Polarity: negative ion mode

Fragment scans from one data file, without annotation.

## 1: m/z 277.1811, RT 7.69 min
mzs: [277.1810, 245.0674, 236.9965, 212.9953, 205.1597, 192.9893, 189.0576, 131.0135, 113.0244, 104.8684, 99.0098, 93.8771, 92.0094]
intensities: [100.0, 1.7, 2.9, 2.2, 2.6, 9.3, 16.8, 2.5, 2.0, 1.5, 3.1, 1.5, 1.5]

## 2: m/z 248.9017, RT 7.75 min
mzs: [248.9018, 212.2012, 205.1226, 197.8298, 139.1837, 138.1800, 115.8924, 113.1280, 112.9529]
intensities: [100.0, 1.2, 1.8, 1.3, 1.1, 1.4, 1.3, 1.2, 1.3]

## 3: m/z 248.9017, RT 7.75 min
mzs: [248.9018, 212.2012, 205.1226, 197.8298, 139.1837, 138.1800, 115.8924, 113.1280, 112.9529]
intensities: [100.0, 1.2, 1.8, 1.3, 1.1, 1.4, 1.3, 1.2, 1.3]

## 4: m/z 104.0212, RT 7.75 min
mzs: [99.7974, 96.9251, 90.0311, 84.0926, 81.6966]
intensities: [100.0, 77.3, 93.4, 83.6, 91.7]

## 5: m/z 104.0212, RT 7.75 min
mzs: [99.7974, 96.9251, 90.0311, 84.0926, 81.6966]
intensities: [100.0, 77.3, 93.4, 83.6, 91.7]

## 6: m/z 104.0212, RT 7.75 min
mzs: [99.7974, 96.9251, 90.0311, 84.0926, 81.6966]
intensities: [100.0, 77.3, 93.4, 83.6, 91.7]

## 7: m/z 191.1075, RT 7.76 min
mzs: [132.0128, 130.0173, 114.0079, 110.0291, 99.8782]
intensities: [96.3, 100.0, 56.7, 55.4, 55.5]

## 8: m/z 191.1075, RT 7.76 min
mzs: [132.0128, 130.0173, 114.0079, 110.0291, 99.8782]
intensities: [96.3, 100.0, 56.7, 55.4, 55.5]

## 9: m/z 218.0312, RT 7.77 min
mzs: [218.0313, 200.0201, 175.9957, 174.9925, 87.0072]
intensities: [100.0, 0.9, 3.8, 3.0, 1.0]

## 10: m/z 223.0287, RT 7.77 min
mzs: [223.0288, 141.0172, 96.9611]
intensities: [100.0, 46.9, 2.6]

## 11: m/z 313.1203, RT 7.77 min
mzs: [313.1201, 283.1090, 269.1300, 254.1064, 253.1102, 251.1203, 241.0986, 227.1198, 126.9053]
intensities: [72.0, 8.2, 21.4, 38.5, 32.4, 6.6, 6.1, 5.7, 100.0]

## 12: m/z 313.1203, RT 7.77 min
mzs: [313.1201, 283.1090, 269.1300, 254.1064, 253.1102, 251.1203, 241.0986, 227.1198, 126.9053]
intensities: [72.0, 8.2, 21.4, 38.5, 32.4, 6.6, 6.1, 5.7, 100.0]

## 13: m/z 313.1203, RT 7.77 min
mzs: [313.1201, 283.1090, 269.1300, 254.1064, 253.1102, 251.1203, 241.0986, 227.1198, 126.9053]
intensities: [72.0, 8.2, 21.4, 38.5, 32.4, 6.6, 6.1, 5.7, 100.0]

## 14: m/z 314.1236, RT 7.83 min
mzs: [314.1237, 270.1334, 269.1301, 255.1098, 254.1076, 253.1097, 252.1220, 218.0641, 126.9052, 107.8911]
intensities: [100.0, 33.8, 9.9, 31.6, 38.6, 14.5, 8.3, 8.1, 25.3, 6.4]

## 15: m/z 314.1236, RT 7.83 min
mzs: [314.1237, 270.1334, 269.1301, 255.1098, 254.1076, 253.1097, 252.1220, 218.0641, 126.9052, 107.8911]
intensities: [100.0, 33.8, 9.9, 31.6, 38.6, 14.5, 8.3, 8.1, 25.3, 6.4]

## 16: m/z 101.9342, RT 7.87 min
mzs: [101.9344, 95.8142, 89.9179, 83.7427, 77.1940]
intensities: [100.0, 6.0, 5.8, 6.0, 5.5]

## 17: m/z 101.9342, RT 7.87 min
mzs: [101.9344, 95.8142, 89.9179, 83.7427, 77.1940]
intensities: [100.0, 6.0, 5.8, 6.0, 5.5]

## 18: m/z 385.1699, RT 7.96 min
mzs: [385.1698, 96.9611]
intensities: [100.0, 9.7]

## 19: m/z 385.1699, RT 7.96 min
mzs: [385.1698, 96.9611]
intensities: [100.0, 9.7]

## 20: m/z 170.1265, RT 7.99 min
mzs: [170.1265, 135.0829, 109.0432, 79.0648, 76.0747]
intensities: [100.0, 5.8, 6.2, 5.2, 5.5]

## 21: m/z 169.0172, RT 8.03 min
mzs: [164.9023, 159.1434, 151.1536, 122.0749, 121.0045, 118.9298, 112.1354, 110.8801, 81.9438]
intensities: [78.6, 90.8, 73.3, 93.0, 81.2, 83.1, 85.1, 100.0, 81.0]

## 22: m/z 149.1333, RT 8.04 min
mzs: [136.6404, 130.0174, 104.0405, 99.7893, 81.2923, 76.5127]
intensities: [63.2, 100.0, 50.6, 59.3, 50.9, 46.8]

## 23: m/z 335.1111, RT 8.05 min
mzs: [315.3900, 296.9592, 271.0508, 266.9862, 255.1031, 227.0614, 216.9889, 177.0922, 156.0856, 149.0971, 118.0957]
intensities: [16.6, 15.4, 74.1, 25.4, 15.2, 20.0, 17.4, 28.6, 14.7, 100.0, 13.5]

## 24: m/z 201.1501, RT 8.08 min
mzs: [201.1501, 175.8566, 141.9365]
intensities: [100.0, 1.6, 2.0]

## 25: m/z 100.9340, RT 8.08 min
mzs: [100.9340, 83.9314]
intensities: [100.0, 0.6]

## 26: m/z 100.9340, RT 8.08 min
mzs: [100.9340, 83.9314]
intensities: [100.0, 0.6]

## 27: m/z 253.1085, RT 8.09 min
mzs: [253.1098, 239.0923, 233.1041, 232.9839, 221.0819, 209.1547, 209.1186, 191.1442, 177.0921, 149.0973]
intensities: [90.6, 5.2, 12.1, 4.2, 42.6, 26.8, 6.6, 6.5, 100.0, 29.6]

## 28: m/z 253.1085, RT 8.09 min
mzs: [253.1098, 239.0923, 233.1041, 232.9839, 221.0819, 209.1547, 209.1186, 191.1442, 177.0921, 149.0973]
intensities: [90.6, 5.2, 12.1, 4.2, 42.6, 26.8, 6.6, 6.5, 100.0, 29.6]

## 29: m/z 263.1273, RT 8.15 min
mzs: [263.1269, 242.9865, 235.1327, 219.0279, 159.0033, 131.0138]
intensities: [100.0, 4.8, 1.3, 4.8, 1.2, 12.7]

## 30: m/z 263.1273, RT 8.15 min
mzs: [263.1269, 242.9865, 235.1327, 219.0279, 159.0033, 131.0138]
intensities: [100.0, 4.8, 1.3, 4.8, 1.2, 12.7]
